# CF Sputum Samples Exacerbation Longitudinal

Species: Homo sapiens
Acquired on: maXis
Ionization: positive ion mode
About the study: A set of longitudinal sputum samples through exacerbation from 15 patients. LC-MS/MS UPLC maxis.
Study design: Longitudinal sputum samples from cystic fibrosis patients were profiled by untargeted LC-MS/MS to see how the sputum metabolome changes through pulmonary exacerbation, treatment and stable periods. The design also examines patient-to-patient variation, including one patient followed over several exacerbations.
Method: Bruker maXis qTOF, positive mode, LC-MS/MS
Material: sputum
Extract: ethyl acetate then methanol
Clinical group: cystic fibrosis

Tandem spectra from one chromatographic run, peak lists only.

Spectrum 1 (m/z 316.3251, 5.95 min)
         m/e    rel. int.
=========================
     102.090          308
     107.093          318
     118.920          333
     134.941          485
     158.930          808
     210.965          298
     211.933          298
     227.105          344
     232.936          348
     233.924          348
     254.941          273
     264.926          318
     270.255          364
     278.912          354
     280.933          308
     286.952          283
     292.893          298
     298.311          783
     299.317          293
     299.906          348
     308.910          293
     316.325         1000

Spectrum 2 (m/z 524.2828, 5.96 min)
         m/e    rel. int.
=========================
     117.050          241
     120.967          234
     146.001          272
     147.115          311
     155.012          432
     160.119          237
     164.009          666
     186.016          249
     208.014          237
     337.280         1000
     338.279          276
     343.193          253
     350.275          381
     352.838          245
     358.433          315
     361.278          615
     383.259          541
     399.326          265
     437.194          358
     477.220          237
     482.244          315
     495.832          249

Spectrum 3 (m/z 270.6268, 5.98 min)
         m/e    rel. int.
=========================
      98.978         1000
     104.123          397
     107.088          868
     108.091          550
     112.990          411
     123.037          510
     131.004          411
     135.080          656
     136.086          391
     141.040          411
     151.951          497
     156.175          411
     166.061          397
     169.049          503
     184.076          530
     187.016          404
     192.959          556
     194.911          490
     209.956          510
     225.943          397
     228.976          669
     248.936          556

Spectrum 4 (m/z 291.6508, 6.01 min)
         m/e    rel. int.
=========================
     105.072          332
     112.993          350
     118.922          566
     125.001          332
     126.004          288
     145.104          354
     156.048          296
     161.955          358
     162.949          412
     169.034          310
     181.956          305
     184.075         1000
     207.056          332
     214.917          283
     215.141          314
     228.985          381
     240.105          385
     242.927          310
     249.989          283
     260.921          460
     268.142          332
     287.934          310

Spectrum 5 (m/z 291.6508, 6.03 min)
         m/e    rel. int.
=========================
     106.078          253
     109.094          228
     125.000          224
     130.028          224
     131.022          320
     133.102          238
     158.042          278
     161.100          281
     184.076          972
     198.978          224
     200.956          228
     201.196          224
     205.074          224
     210.966          520
     224.885          235
     238.042          246
     240.104         1000
     249.190          260
     253.111          271
     253.947          260
     255.135          292
     260.920          253

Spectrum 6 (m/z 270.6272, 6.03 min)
         m/e    rel. int.
=========================
     107.086          232
     110.998          193
     118.921          235
     133.048          182
     135.079          176
     136.931         1000
     138.938          223
     154.945          259
     158.998          190
     159.048          190
     172.957          301
     192.961          530
     204.965          188
     210.971          405
     212.945          179
     218.061          188
     221.931          176
     228.992          402
     229.209          179
     231.011          190
     245.051          202
     269.069          185

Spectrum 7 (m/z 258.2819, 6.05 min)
         m/e    rel. int.
=========================
     107.087          322
     147.990          212
     157.019          209
     158.905          222
     160.051          286
     176.936          212
     198.921          212
     200.931          273
     200.955          196
     202.922          232
     210.968          199
     216.941          302
     218.937          466
     221.066          235
     230.936          203
     232.930          305
     236.951         1000
     243.151          206
     252.959          254
     254.960          331
     255.962          219
     256.302          302

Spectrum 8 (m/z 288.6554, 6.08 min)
         m/e    rel. int.
=========================
     102.018          521
     104.104          562
     134.953          512
     136.044          545
     136.935          529
     158.867          570
     175.008          504
     178.055          529
     184.076          967
     191.947          529
     196.939          711
     218.176          545
     224.944          570
     228.984          521
     237.991          595
     240.098         1000
     255.071          529
     256.007          545
     259.009          645
     266.097          579
     266.938          521
     269.941          537

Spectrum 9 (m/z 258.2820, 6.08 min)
         m/e    rel. int.
=========================
     107.086          308
     118.921          297
     130.935          303
     138.968          308
     142.983          319
     162.924          281
     188.926          373
     189.967          265
     194.917          292
     198.916         1000
     200.010          276
     200.926          859
     210.920          292
     212.924          378
     218.943          346
     231.935          422
     234.943          579
     235.941          297
     236.949          751
     252.953          427
     253.944          270
     254.957          351

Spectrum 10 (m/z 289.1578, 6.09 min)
         m/e    rel. int.
=========================
     104.109          911
     104.127          377
     112.991          754
     118.922          304
     125.000          890
     128.997          393
     131.005          466
     131.090          393
     136.931         1000
     153.927          309
     154.943          335
     161.963          314
     172.950          366
     180.959          519
     184.076          801
     186.931          345
     191.942          319
     228.985          377
     240.972          340
     248.901          309
     251.937          345
     282.931          325

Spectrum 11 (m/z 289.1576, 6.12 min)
         m/e    rel. int.
=========================
      97.964          688
      97.994          675
     107.089          649
     112.993          675
     135.080          935
     143.011          805
     153.022          727
     155.087          831
     172.956          753
     175.913          909
     183.031          740
     184.069          701
     192.908         1000
     194.911          662
     211.898          857
     231.935          688
     237.904          662
     240.033          844
     242.919          701
     256.889          740
     258.920          948
     263.929          727

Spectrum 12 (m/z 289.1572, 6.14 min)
         m/e    rel. int.
=========================
      97.992          510
     104.111         1000
     105.070          510
     132.910          510
     136.932          615
     158.922          521
     160.911          510
     183.956          552
     186.927          500
     196.934          510
     199.073          583
     203.944          688
     211.111          625
     212.920          688
     218.961          604
     222.958          646
     228.923          562
     244.111          510
     246.955          583
     250.957          812
     251.922          542
     282.935          604

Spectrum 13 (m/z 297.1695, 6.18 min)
         m/e    rel. int.
=========================
     118.001          738
     125.000          641
     147.122          631
     149.104          689
     173.008          592
     180.962          990
     184.075          680
     186.925          602
     212.922          543
     214.942          718
     218.997          573
     222.949          573
     224.109          573
     238.001          573
     240.018          583
     240.102          563
     250.944          971
     256.001         1000
     257.084          622
     260.928          553
     262.921          854
     272.895          592

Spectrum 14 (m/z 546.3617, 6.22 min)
         m/e    rel. int.
=========================
     120.966           41
     184.076         1000
     185.075           65
     208.000          174
     339.294          167
     340.294           74
     405.158           51
     414.805           43
     426.844           45
     459.254           43
     473.205           46

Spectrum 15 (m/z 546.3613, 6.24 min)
         m/e    rel. int.
=========================
     121.100          158
     125.000          134
     184.075         1000
     188.002          134
     191.011          152
     210.002          140
     213.004          145
     258.113          150
     289.270          155
     339.295          251
     340.302          147
     368.847          137
     406.365          137
     421.013          178
     437.835          160
     450.531          140
     458.201          137
     460.048          171
     460.259          181
     462.826          142
     474.207          155
     479.279          137

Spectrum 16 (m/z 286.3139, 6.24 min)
         m/e    rel. int.
=========================
     104.101          342
     112.993          380
     130.030          348
     136.935         1000
     138.968          321
     139.029          348
     154.943          587
     170.907          315
     192.957          511
     203.126          397
     212.928          457
     214.931          359
     221.931          380
     226.910          429
     230.933          429
     232.957          337
     234.899          370
     234.934          332
     239.943          310
     242.956          332
     268.303          804
     269.298          505

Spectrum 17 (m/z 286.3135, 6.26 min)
         m/e    rel. int.
=========================
     104.106          521
     106.117          224
     112.992          661
     118.921          221
     121.021          165
     125.001          376
     136.932          491
     150.040          184
     154.945          307
     162.948          626
     164.942          167
     166.063          278
     172.954          189
     180.962          504
     184.074         1000
     192.961          241
     198.967          538
     210.969          287
     216.985          189
     226.913          177
     228.986          251
     232.939          231

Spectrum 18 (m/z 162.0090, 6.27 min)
         m/e    rel. int.
=========================
      88.955          481
     106.066          331
     106.965         1000
     115.969          406
     116.929          346
     117.069          414
     119.061          421
     119.859           98
     122.019          256
     122.993          504
     124.945          542
     135.108          421
     145.954          338
     146.076          414
     149.125          444
     156.962          406
     158.905          414

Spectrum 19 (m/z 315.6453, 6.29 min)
         m/e    rel. int.
=========================
     104.109          734
     112.993          381
     158.038          238
     158.927          217
     170.933          217
     173.128          220
     180.954          301
     184.075         1000
     193.198          227
     209.008          245
     212.238          220
     228.105          262
     238.101          217
     240.103          224
     240.904          238
     256.121          259
     258.279          336
     270.230          367
     277.001          227
     295.090          301
     296.056          381
     296.910          241

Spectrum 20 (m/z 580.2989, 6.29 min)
         m/e    rel. int.
=========================
     104.107         1000
     138.071          304
     242.962          304
     243.111          304
     254.995          332
     343.413          304
     355.324          464
     378.077          458
     385.184          359
     394.841          354
     410.693          354
     417.334          354
     432.186          542
     437.213          348
     449.226          414
     459.266          354
     475.219          387
     478.261          486
     479.279          448
     495.774          315
     497.194          348
     580.304          674

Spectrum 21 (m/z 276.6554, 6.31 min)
         m/e    rel. int.
=========================
     105.076          366
     112.991          259
     131.085          322
     149.033          281
     158.038          286
     162.947          259
     169.972          272
     180.947          424
     184.073          478
     194.911          254
     206.985          522
     212.951          504
     221.125          290
     224.882          286
     234.957         1000
     235.137          286
     252.927          259
     259.884          281
     262.921          263
     265.111          353
     268.146          263
     270.933          286

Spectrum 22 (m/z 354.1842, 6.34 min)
         m/e    rel. int.
=========================
     181.025          460
     200.131          476
     230.948          468
     238.098          524
     251.877          635
     257.100          571
     264.923          532
     272.892          619
     281.123          516
     284.107          484
     289.097          492
     290.906          492
     294.908         1000
     302.009          492
     309.109          476
     319.131          548
     321.215          754
     321.888          556
     329.181          484
     330.927          468
     332.725          627
     340.892          603

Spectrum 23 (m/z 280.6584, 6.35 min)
         m/e    rel. int.
=========================
     104.107          182
     112.993          560
     118.923          100
     125.002          305
     136.933         1000
     139.031          162
     148.037           90
     152.046           88
     154.943          469
     162.946          165
     166.064          171
     172.954          192
     174.949          165
     180.962          126
     181.029          212
     184.075          803
     192.960          305
     198.976          132
     210.970          279
     228.981          120
     240.103          334
     258.044          112

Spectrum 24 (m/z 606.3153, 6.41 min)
         m/e    rel. int.
=========================
     104.108         1000
     105.111           89
     222.011           95
     236.981          119
     240.105           89
     262.267          114
     400.270           89
     446.223          108
     449.185           97
     457.222          158
     457.711           91
     463.208          146
     475.214          163
     476.219          110
     501.228           89
     504.286          293
     504.346           94
     505.288          125
     505.361           97
     509.262           95
     560.307          358
     606.313          316

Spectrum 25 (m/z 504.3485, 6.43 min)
         m/e    rel. int.
=========================
     104.109          345
     105.108           55
     106.119           73
     140.151           61
     145.992           58
     146.984           72
     185.072           56
     195.009           93
     266.288           63
     269.033           58
     339.293           55
     365.310          104
     389.077           56
     398.007           79
     398.856           55
     401.170           59
     443.236           57
     445.273         1000
     445.363           73
     446.277          325
     459.252           99
     504.345           77

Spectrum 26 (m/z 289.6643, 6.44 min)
         m/e    rel. int.
=========================
      91.053          388
     112.995          319
     117.993          298
     134.943          292
     167.045          362
     184.073         1000
     198.969          346
     206.985          330
     212.969          282
     217.920          367
     221.928          367
     222.023          335
     230.936          298
     234.936          282
     238.003          287
     242.922          346
     256.005          319
     258.052          298
     260.926          335
     269.167          394
     269.918          287
     270.969          303

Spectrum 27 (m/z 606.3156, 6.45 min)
         m/e    rel. int.
=========================
     104.109         1000
     175.116          331
     193.096          273
     236.978          337
     314.066          273
     413.189          302
     424.840          360
     445.181          314
     445.205          267
     447.095          314
     460.915          297
     475.216          686
     493.252          291
     501.223          471
     504.288          459
     504.372          326
     505.007          273
     505.271          285
     506.268          279
     517.807          326
     541.323          302
     553.762          355

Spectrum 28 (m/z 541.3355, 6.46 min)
         m/e    rel. int.
=========================
     104.109          624
     269.297          185
     424.473          345
     442.489          257
     447.116          188
     451.470          210
     451.502          414
     451.988          198
     480.487          392
     480.978          219
     485.266         1000
     497.172          354
     498.502          665
     499.041          185
     505.066          213
     507.430          191
     507.508          684
     507.553          251
     508.008          204
     508.511          191
     514.628          194
     518.206          216

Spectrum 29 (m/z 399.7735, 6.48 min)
         m/e    rel. int.
=========================
     264.278          310
     283.267         1000
     284.735          319
     295.199          399
     303.377          268
     308.130          305
     309.732          277
     310.893          272
     313.225          263
     322.216          305
     324.349          305
     328.859          366
     331.222          277
     335.373          324
     339.227          498
     339.387          338
     351.139          272
     353.084          291
     357.233          573
     367.031          268
     367.862          324
     375.921          268

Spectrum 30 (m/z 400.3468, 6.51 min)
         m/e    rel. int.
=========================
     109.104          967
     120.077          639
     123.119          524
     129.080          541
     162.115          524
     162.952          631
     211.235          533
     239.253          558
     257.263          541
     281.180          524
     283.265          606
     292.886          582
     317.206          812
     318.903          615
     321.199          697
     321.884          590
     331.210          672
     333.920          598
     341.272          697
     357.060          541
     357.253          565
     400.349         1000
